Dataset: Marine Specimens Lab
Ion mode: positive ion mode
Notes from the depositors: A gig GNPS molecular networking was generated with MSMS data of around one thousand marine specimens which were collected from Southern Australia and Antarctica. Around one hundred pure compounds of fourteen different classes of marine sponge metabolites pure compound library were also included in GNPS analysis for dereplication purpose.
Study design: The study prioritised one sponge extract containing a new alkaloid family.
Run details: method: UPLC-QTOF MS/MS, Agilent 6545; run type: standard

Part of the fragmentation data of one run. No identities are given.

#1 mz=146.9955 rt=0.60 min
- (100.0937 52)
- (103.0417 100)
- (103.0600 84)
- (133.1377 3)

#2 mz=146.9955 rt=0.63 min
- (102.0540 100)
- (103.0528 21)
- (103.0651 54)

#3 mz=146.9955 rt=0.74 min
- (101.0458 59)
- (103.0599 90)
- (103.0802 9)
- (103.1065 4)
- (104.0602 30)
- (105.1175 100)

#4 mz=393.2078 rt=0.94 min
- (162.0397 7)
- (172.0804 4)
- (186.0746 4)
- (214.1529 8)
- (226.9793 20)
- (229.0467 11)
- (246.0245 9)
- (262.0230 6)
- (263.9426 8)
- (287.1483 9)
- (291.9734 4)
- (305.1490 6)
- (349.1822 4)
- (393.2126 100)

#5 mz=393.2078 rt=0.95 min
- (112.9493 18)
- (129.0377 18)
- (181.0322 13)
- (207.8897 6)
- (265.9635 4)
- (272.0933 11)
- (333.9729 6)
- (350.1895 9)
- (391.1107 3)
- (393.2083 100)

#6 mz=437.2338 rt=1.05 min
- (109.0638 14)
- (114.0919 9)
- (116.0927 11)
- (165.9847 7)
- (197.0650 23)
- (202.9984 14)
- (217.0982 9)
- (242.0832 5)
- (248.1552 7)
- (253.0975 10)
- (267.1276 7)
- (278.0861 20)
- (287.1488 6)
- (437.2339 100)

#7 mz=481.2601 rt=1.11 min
- (115.0071 6)
- (120.9942 6)
- (124.1098 2)
- (239.9541 5)
- (253.9613 13)
- (260.9443 5)
- (316.9586 3)
- (374.7165 2)
- (388.0617 2)
- (478.5380 2)
- (481.2611 100)

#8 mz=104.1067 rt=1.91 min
- (100.9403 100)

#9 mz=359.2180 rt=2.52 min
- (102.9446 71)
- (107.0750 59)
- (108.0828 100)
- (116.0506 63)
- (131.0218 67)
- (131.0732 38)
- (133.0035 77)
- (133.0512 41)
- (135.0179 81)
- (171.0125 68)
- (183.0878 70)
- (242.1436 68)
- (244.1464 81)
- (281.1345 56)

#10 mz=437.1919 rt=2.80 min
- (147.1016 15)
- (303.1209 36)
- (437.1956 100)

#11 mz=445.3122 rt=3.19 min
- (111.0651 4)
- (177.0862 2)
- (187.0561 13)
- (218.1525 6)
- (228.0976 9)
- (276.0193 5)
- (293.0493 6)
- (299.1413 5)
- (326.7151 9)
- (445.3105 100)

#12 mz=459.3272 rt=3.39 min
- (212.1313 3)
- (223.0285 8)
- (233.0727 2)
- (241.0870 6)
- (252.1093 3)
- (292.0321 3)
- (459.3290 100)

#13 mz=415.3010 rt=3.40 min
- (159.0927 7)
- (355.1527 10)
- (415.2980 100)
